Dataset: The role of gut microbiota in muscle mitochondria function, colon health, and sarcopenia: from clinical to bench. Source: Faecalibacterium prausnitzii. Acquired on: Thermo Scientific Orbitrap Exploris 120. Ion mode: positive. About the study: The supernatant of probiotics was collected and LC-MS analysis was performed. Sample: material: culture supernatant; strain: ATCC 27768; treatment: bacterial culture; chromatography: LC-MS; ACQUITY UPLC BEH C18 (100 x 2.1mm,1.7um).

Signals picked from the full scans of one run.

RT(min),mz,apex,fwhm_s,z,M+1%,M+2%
0.63,345.2,2.9e6,3,1,18,-
0.63,360.2,2.2e6,3,1,18,12
0.63,353.2,1.6e6,3,1,17,-
0.63,177.1,1.5e6,3,-,-,-
0.63,270.2,1.5e6,3,-,-,-
0.63,367.1,1.3e6,3,1,20,12
0.63,394.2,1.2e6,3,1,23,-
0.63,315.2,9.6e5,7,-,-,-
0.63,209.1,9.2e5,3,-,-,-
0.63,339.1,8.6e5,4,-,-,-
0.63,147.1,8.4e5,3,-,-,-
0.63,257.1,7.4e5,5,-,-,-
0.63,375.2,6.7e5,5,-,-,-
0.63,330.2,6.6e5,3,-,-,-
0.63,303.1,6.1e5,5,-,-,-
0.63,248.1,4.2e5,5,-,-,-
0.63,352.2,3.8e5,4,-,-,-
0.63,222.1,3.7e5,4,-,-,-
0.63,341.2,3.3e5,6,-,-,-
0.63,337.2,2.7e5,6,-,-,-
0.63,383.1,2.6e5,5,-,-,-
0.63,325.2,2.6e5,5,-,-,-
0.64,116.1,3.5e6,3,-,-,-
0.64,307.2,2.3e6,5,1,23,-
0.64,305.2,2.1e6,5,1,28,-
0.64,190.1,1.9e6,3,-,-,-
0.64,198.1,1.4e6,6,-,-,-
0.64,99.1,1.2e6,3,-,-,-
0.64,455.3,1.1e6,3,1,23,-
0.64,274.1,1.0e6,3,-,-,-
0.64,477.2,9.5e5,3,-,-,-
0.64,516.3,5.9e5,3,-,-,-
0.64,334.2,4.4e5,5,-,-,-
0.64,290.1,4.0e5,5,-,-,-
0.64,382.2,2.4e5,3,-,-,-
0.64,391.2,2.3e5,3,-,-,-
0.65,254.1,2.5e6,3,-,-,-
0.65,156.1,2.2e6,5,-,-,-
0.65,476.3,1.8e6,4,-,-,-
0.65,469.3,1.3e6,3,1,28,-
0.65,291.1,9.7e5,3,-,-,-
0.65,196.1,9.3e5,9,-,-,-
0.65,364.2,7.7e5,4,-,-,-
0.65,313.2,5.4e5,5,-,-,-
0.65,371.2,5.3e5,5,-,-,-
0.65,187.1,5.0e5,3,-,-,-
0.66,284.1,3.4e6,3,-,-,-
0.66,268.2,2.4e6,4,-,-,-
0.66,255.1,2.2e6,3,1,25,-
0.66,181.1,1.3e6,5,-,-,-
0.66,503.3,7.6e5,3,-,-,-
0.66,232.1,4.4e5,3,-,-,-
0.66,491.3,3.9e5,3,-,-,-
0.66,289.1,3.9e5,4,-,-,-
0.67,280.1,3.1e6,5,-,-,-
0.67,520.3,1.9e6,4,1,24,-
0.67,523.4,1.3e6,5,1,24,-
0.67,390.2,9.8e5,5,-,-,-
0.67,292.1,8.2e5,5,-,-,-
0.67,203.1,6.3e5,5,-,-,-
0.67,295.1,5.7e5,2,-,-,-
0.67,351.2,5.3e5,5,-,-,-
0.67,113.1,5.0e5,3,-,-,-
0.67,634.4,4.6e5,4,-,-,-
0.67,355.2,4.3e5,5,-,-,-
0.67,136.1,3.5e5,5,-,-,-
0.67,909.7,2.9e5,5,-,-,-
0.68,505.3,2.1e6,3,-,-,-
0.68,483.3,1.5e6,3,-,-,-
0.68,157.1,1.2e6,3,-,-,-
0.68,356.3,5.6e5,4,-,-,-
0.69,186.1,2.1e6,7,-,-,-
0.69,234.1,1.5e6,3,-,-,-
0.69,202.2,1.4e6,3,-,-,-
0.69,564.4,1.2e6,3,-,-,-
0.69,367.1,9.8e5,3,-,-,-
0.69,384.2,5.6e5,3,-,-,-
0.69,604.4,4.2e5,4,-,-,-
0.70,298.1,2.0e6,5,-,-,-
0.70,539.3,5.2e5,3,-,-,-
0.70,622.3,4.2e5,5,-,-,-
0.70,517.3,2.6e5,7,-,-,-
0.72,407.2,5.4e5,3,-,-,-
0.72,129.1,3.8e5,10,-,-,-
0.73,347.1,2.4e6,6,1,21,-
0.73,238.1,9.6e5,5,-,-,-
0.73,346.1,7.5e5,5,-,-,-
0.73,463.3,4.0e5,3,-,-,-
0.74,309.1,1.6e6,5,-,-,-
0.74,608.4,3.6e5,5,-,-,-
0.74,293.2,3.4e5,11,-,-,-
0.74,871.2,3.0e5,4,-,-,-
0.75,299.2,1.9e6,7,-,-,-
0.75,429.3,1.8e6,7,-,-,-
0.75,192.1,1.3e6,7,-,-,-
0.76,97.1,2.7e6,4,-,-,-
0.76,204.1,6.1e5,5,-,-,-
0.76,210.1,4.6e5,11,-,-,-
0.76,174.1,3.9e5,3,-,-,-
0.77,336.1,4.8e5,5,-,-,-
0.78,317.2,1.0e6,5,-,-,-
0.78,248.1,7.2e5,4,-,-,-
0.78,621.3,7.2e5,10,-,-,-
0.78,116.1,6.2e5,5,-,-,-
0.78,895.0,4.1e5,5,-,-,-
0.79,168.1,3.2e6,7,-,-,-
0.79,319.1,2.6e5,6,-,-,-
0.80,182.1,1.7e6,5,-,-,-
0.80,279.1,1.6e6,4,-,-,-
0.80,157.1,9.5e5,4,-,-,-
0.80,223.1,8.5e5,4,-,-,-
0.80,232.1,6.2e5,7,-,-,-
0.80,274.1,4.7e5,8,-,-,-
0.80,377.2,4.5e5,7,-,-,-
0.80,249.1,3.8e5,3,-,-,-
0.80,307.1,3.4e5,7,-,-,-
0.80,335.2,2.5e5,5,-,-,-
0.81,430.2,1.8e6,9,1,22,-
0.81,207.2,1.8e6,5,1,18,-
0.81,291.2,1.5e6,9,-,-,-
0.81,217.1,1.5e6,7,-,-,-
0.81,113.1,1.3e6,6,-,-,-
0.81,258.1,1.3e6,11,-,-,-
0.81,142.1,1.1e6,5,-,-,-
0.81,240.1,9.9e5,4,-,-,-
0.81,191.1,7.5e5,7,-,-,-
0.81,122.1,6.6e5,5,-,-,-
0.81,320.2,5.4e5,9,-,-,-
0.81,222.1,5.0e5,5,-,-,-
0.81,452.2,4.0e5,11,-,-,-
0.81,159.1,3.9e5,7,-,-,-
0.81,255.1,3.7e5,5,-,-,-
0.81,224.1,3.4e5,6,-,-,-
0.81,419.2,3.2e5,3,-,-,-
0.81,203.1,2.5e5,9,-,-,-
0.81,256.1,2.2e5,7,-,-,-
0.83,284.1,1.8e6,5,-,-,-
0.83,323.1,1.5e6,5,-,-,-
0.83,282.1,7.2e5,3,-,-,-
0.83,939.0,2.8e5,9,-,-,-
0.83,449.2,2.4e5,5,-,-,-
0.85,250.1,2.0e6,4,-,-,-
0.85,163.1,1.0e6,7,-,-,-
0.85,297.1,8.0e5,7,-,-,-
0.85,283.1,6.5e5,7,-,-,-
0.85,576.3,6.1e5,4,1,36,-
0.85,143.1,3.6e5,3,-,-,-
0.85,915.3,2.9e5,3,-,-,-
0.85,239.1,2.9e5,8,-,-,-
0.85,374.2,2.6e5,11,-,-,-
0.85,910.3,2.5e5,5,-,-,-
0.85,1156.9,2.2e5,6,-,-,-
0.86,140.1,2.9e6,5,-,-,-
0.86,241.2,1.2e6,4,-,-,-
0.87,295.1,2.1e6,5,-,-,-
0.87,337.2,6.6e5,8,-,-,-
0.87,598.2,4.8e5,3,-,-,-
0.87,230.2,4.8e5,4,-,-,-
0.87,220.1,4.2e5,9,-,-,-
0.87,317.2,2.4e5,5,-,-,-
0.88,573.2,2.2e6,5,1,32,-
0.88,267.1,2.1e6,5,-,-,-
0.88,314.1,1.9e6,4,-,-,-
0.88,271.1,9.7e5,5,-,-,-
0.88,520.2,5.7e5,4,-,-,-
0.88,924.7,4.3e5,4,-,-,-
0.88,865.6,3.7e5,4,-,-,-
0.88,139.1,3.5e5,4,-,-,-
0.88,394.2,3.2e5,3,-,-,-
0.88,880.0,2.8e5,7,-,-,-
0.88,542.2,2.8e5,4,-,-,-
0.89,551.3,8.2e5,5,1,41,-
0.89,489.2,3.8e5,3,-,-,-
0.90,290.2,2.1e6,4,-,-,-
0.90,355.2,1.0e6,11,-,-,-
0.90,72.1,6.7e5,7,-,-,-
0.90,125.1,6.5e5,5,-,-,-
0.90,340.1,5.5e5,5,-,-,-
0.90,318.2,5.1e5,3,-,-,-
0.90,136.0,4.4e5,5,-,-,-
0.90,487.2,3.4e5,5,-,-,-
0.91,137.0,2.8e6,3,-,-,-
0.91,183.1,1.7e6,6,-,-,-
0.91,511.3,6.9e5,10,-,-,-
0.91,90.1,4.3e5,7,-,-,-
0.91,339.2,3.1e5,3,-,-,-
0.91,414.2,2.9e5,4,-,-,-
0.93,227.2,3.4e6,7,-,-,-
0.93,75.1,5.5e5,10,-,-,-
0.94,146.1,1.8e6,7,-,-,-
0.94,84.1,1.6e6,18,-,-,-
0.94,120.1,1.2e6,5,-,-,-
0.94,157.1,1.1e6,4,-,-,-
0.95,479.2,2.2e6,3,-,-,-
0.95,324.1,9.1e5,4,-,-,-
0.96,118.1,2.7e6,3,-,-,-
0.96,214.2,2.5e6,3,-,-,-
0.97,151.1,3.3e6,3,-,-,-
0.99,565.2,2.0e6,5,-,-,-
0.99,485.3,1.6e6,6,-,-,-
1.00,82.1,3.3e6,6,-,-,-
1.00,1033.3,2.2e6,4,-,-,-
1.00,70.1,1.9e6,5,-,-,-
1.06,273.1,3.4e6,7,-,-,-
1.06,618.3,8.7e5,5,-,-,-
1.07,154.1,2.2e6,5,-,-,-
1.07,266.2,2.1e6,3,-,-,-
1.07,205.2,1.2e6,4,-,-,-
1.07,108.1,1.0e6,4,-,-,-
1.07,199.1,5.9e5,15,-,-,-
1.08,211.1,4.9e5,4,-,-,-
1.08,158.1,3.3e5,13,-,-,-
1.10,152.1,1.3e6,12,-,-,-
1.10,430.2,3.6e5,4,-,-,-
1.10,100.1,3.0e5,9,-,-,-
1.10,164.1,2.3e5,5,-,-,-
1.11,229.1,2.1e6,6,1,13,-
1.11,291.1,1.1e6,13,-,-,-
1.11,125.1,9.4e5,5,-,-,-
1.11,529.3,6.7e5,7,1,37,-
1.11,227.1,4.2e5,3,-,-,-
1.11,377.2,4.0e5,7,-,-,-
1.11,90.1,3.9e5,10,-,-,-
1.11,137.0,2.8e5,3,-,-,-
1.11,461.2,2.3e5,3,-,-,-
1.11,325.2,2.2e5,5,-,-,-
1.12,119.1,2.3e6,3,1,12,-
1.12,317.1,3.7e5,5,-,-,-
1.12,173.1,3.5e5,15,-,-,-
1.13,234.1,3.3e6,5,-,-,-
1.13,313.2,5.2e5,7,-,-,-
1.13,406.2,4.3e5,7,-,-,-
1.13,423.3,2.2e5,3,-,-,-
1.15,549.3,4.3e5,5,-,-,-
1.15,200.2,3.4e5,6,-,-,-
1.15,99.1,3.2e5,13,-,-,-
1.16,384.2,1.1e6,11,-,-,-
1.16,337.1,1.0e6,6,-,-,-
1.16,334.1,9.4e5,7,1,20,-
1.16,298.1,6.7e5,6,1,29,-
1.16,909.3,2.7e5,11,-,-,-
1.16,303.2,2.7e5,10,-,-,-
1.16,353.1,2.5e5,5,-,-,-
1.17,108.1,1.4e6,13,-,-,-
1.17,206.0,1.3e6,5,-,-,-
1.17,228.2,1.2e6,6,-,-,-
1.17,104.1,8.4e5,5,-,-,-
1.17,434.2,5.2e5,5,-,-,-
1.17,895.0,3.2e5,11,-,-,-
1.17,178.1,3.0e5,5,-,-,-
1.18,267.1,1.9e6,7,1,11,-
1.18,418.2,1.4e6,5,1,19,-
1.18,222.0,6.8e5,5,-,-,-
1.18,281.1,6.1e5,7,-,-,-
1.18,180.1,5.8e5,14,-,-,-
1.18,511.3,5.2e5,18,-,-,-
1.18,204.1,4.4e5,5,-,-,-
1.18,161.1,3.9e5,9,-,-,-
1.18,187.1,3.7e5,8,-,-,-
1.18,450.1,3.1e5,5,-,-,-
1.18,139.1,3.1e5,4,-,-,-
1.18,910.0,2.7e5,15,-,-,-
1.18,895.3,2.5e5,14,-,-,-
1.18,939.0,2.3e5,15,-,-,-
1.18,389.1,2.2e5,4,-,-,-
1.19,72.1,3.1e5,16,-,-,-
1.20,209.1,9.2e5,6,-,-,-
1.20,248.1,6.1e5,7,-,-,-
1.20,240.1,2.7e5,9,-,-,-
1.21,420.2,1.3e6,4,1,20,-
1.21,112.1,3.2e5,15,-,-,-
1.22,378.2,4.4e5,9,-,-,-
1.22,452.2,3.3e5,4,-,-,-
1.23,89.1,3.3e6,3,-,-,-
1.23,181.1,2.7e6,5,1,7,-
1.23,358.3,8.0e5,9,1,20,-
1.23,307.2,5.2e5,3,1,17,-
1.23,487.3,4.4e5,13,1,37,14
1.23,344.2,4.3e5,6,-,-,-
1.23,97.0,3.4e5,14,-,-,-
1.23,431.3,2.5e5,9,-,-,-
1.25,375.1,3.3e5,7,-,-,-
1.25,865.6,2.7e5,12,-,-,-
1.26,126.1,2.2e6,6,-,-,-
1.26,259.1,1.4e6,4,1,10,-
1.26,197.1,5.3e5,13,-,-,-
1.26,376.2,3.7e5,9,-,-,-
1.26,225.1,3.4e5,15,-,-,-
1.27,165.1,1.3e6,11,-,-,-
1.27,311.1,7.5e5,5,1,29,-
1.27,255.1,7.5e5,8,1,16,-
1.27,75.1,5.1e5,21,-,-,-
1.27,241.1,4.8e5,9,-,-,-
1.27,307.2,3.5e5,3,-,-,-
1.28,136.1,2.0e6,5,-,-,-
1.28,275.1,1.7e6,14,-,-,-
1.28,909.7,3.0e5,12,-,-,-
1.28,880.3,2.5e5,13,-,-,-
1.28,320.2,2.5e5,3,-,-,-
1.28,894.7,2.2e5,6,-,-,-
1.29,289.1,1.9e6,5,1,13,-
1.29,300.1,1.4e6,3,1,18,-
1.30,127.1,1.1e6,5,1,8,-
1.30,229.1,1.1e6,7,-,-,-
1.30,216.1,7.8e5,5,-,-,-
1.30,323.2,4.1e5,8,-,-,-
1.30,305.2,2.2e5,16,-,-,-
1.32,202.1,7.4e5,8,-,-,-
1.32,388.3,3.3e5,7,1,25,-
1.34,283.0,7.9e5,8,-,-,-
1.34,284.1,5.3e5,7,-,-,-
1.34,499.1,4.0e5,7,-,-,-
1.34,741.1,2.4e5,5,-,-,-
1.34,140.1,2.3e5,3,-,-,-
1.35,338.0,3.1e6,9,-,-,-
1.35,340.0,2.8e6,9,-,-,-
1.35,717.1,2.7e6,29,-,-,-
1.35,709.1,2.2e6,27,-,-,-
1.35,177.0,1.7e6,29,-,-,-
1.35,179.0,1.7e6,7,-,-,-
1.35,342.0,1.1e6,8,-,-,-
1.35,287.0,9.2e5,9,1,8,-
1.35,707.1,6.3e5,5,-,-,-
1.35,399.2,5.5e5,3,1,15,-
1.35,276.1,4.4e5,21,-,-,-
1.35,79.3,2.4e5,6,-,-,-
1.36,104.1,2.9e6,3,-,-,-
1.36,336.1,1.5e6,27,-,-,-
1.36,155.1,1.4e6,6,1,8,-
1.36,340.2,1.1e6,3,-,-,-
1.36,87.0,5.5e5,4,-,-,-
1.36,721.1,3.6e5,26,-,-,-
1.36,146.1,2.6e5,4,-,-,-
1.38,370.2,3.4e6,3,1,16,-
1.38,223.1,9.2e5,6,1,10,-
1.38,231.1,5.4e5,5,-,-,-
1.38,552.1,3.0e5,5,-,-,-
1.39,332.1,1.9e6,4,-,-,-
1.40,315.1,2.2e6,5,1,15,-
1.41,194.1,1.5e6,9,-,-,-
1.41,151.1,8.6e5,3,-,-,-
1.41,331.1,8.5e5,4,-,-,-
1.41,152.0,7.7e5,6,-,-,-
1.42,249.1,3.5e6,5,-,-,-
1.42,324.1,3.2e6,8,1,20,-
1.42,307.1,5.7e5,5,-,-,-
1.42,642.3,3.3e5,6,-,-,-
1.42,309.1,2.7e5,3,-,-,-
1.44,175.0,8.1e5,6,-,-,-
1.44,295.1,6.6e5,5,-,-,-
1.44,100.1,4.6e5,5,-,-,-
1.44,346.1,4.5e5,6,-,-,-
1.44,368.2,2.4e5,7,-,-,-
1.45,405.2,3.1e5,6,-,-,-
1.46,159.0,2.0e6,6,-,-,-
1.46,314.1,2.5e5,4,-,-,-
1.46,165.1,2.4e5,5,-,-,-
1.47,313.2,5.2e5,7,-,-,-
1.47,237.1,2.7e5,7,-,-,-
1.48,292.1,1.4e6,5,-,-,-
1.48,273.1,1.2e6,5,-,-,-
1.48,222.1,1.2e6,5,-,-,-
1.48,191.2,7.7e5,5,-,-,-
1.48,268.1,6.6e5,6,-,-,-
1.48,118.1,5.0e5,13,-,-,-
1.48,207.1,4.6e5,5,-,-,-
1.48,368.2,3.2e5,2,-,-,-
1.48,320.2,2.4e5,6,-,-,-
1.48,197.1,2.3e5,8,-,-,-
1.49,209.2,1.6e6,4,1,15,-
1.49,272.1,5.9e5,9,-,-,-
1.49,98.1,4.5e5,5,-,-,-
1.49,275.1,3.7e5,5,-,-,-
1.49,182.1,3.6e5,4,-,-,-
1.49,129.1,2.7e5,5,-,-,-
1.51,874.1,3.4e5,16,-,-,-
1.51,395.2,3.1e5,5,-,-,-
1.52,151.1,2.4e6,5,-,-,-
1.52,258.1,2.6e5,6,-,-,-
1.52,234.1,2.6e5,7,-,-,-
1.52,206.1,2.5e5,3,-,-,-
1.52,112.1,2.5e5,5,-,-,-
1.54,163.1,1.1e6,6,1,13,-
1.54,178.1,5.7e5,4,-,-,-
1.54,253.2,3.0e5,3,-,-,-
1.55,301.1,2.7e6,6,1,16,-
1.55,215.1,1.9e6,7,-,-,-
1.56,143.1,5.9e5,5,-,-,-
1.57,390.2,2.2e5,5,-,-,-
1.58,239.2,1.4e6,3,1,13,-
1.59,287.2,2.6e5,3,-,-,-
1.59,344.0,2.3e5,14,-,-,-
1.60,214.1,7.7e5,9,-,-,-
1.60,127.1,3.1e5,11,-,-,-
1.63,156.1,1.6e6,5,1,9,-
1.63,125.1,3.1e5,5,-,-,-
1.64,158.1,2.1e6,5,1,9,-
1.65,876.1,2.2e5,13,1,67,-
1.66,311.1,5.4e5,5,-,-,-
1.66,873.1,3.4e5,16,-,-,-
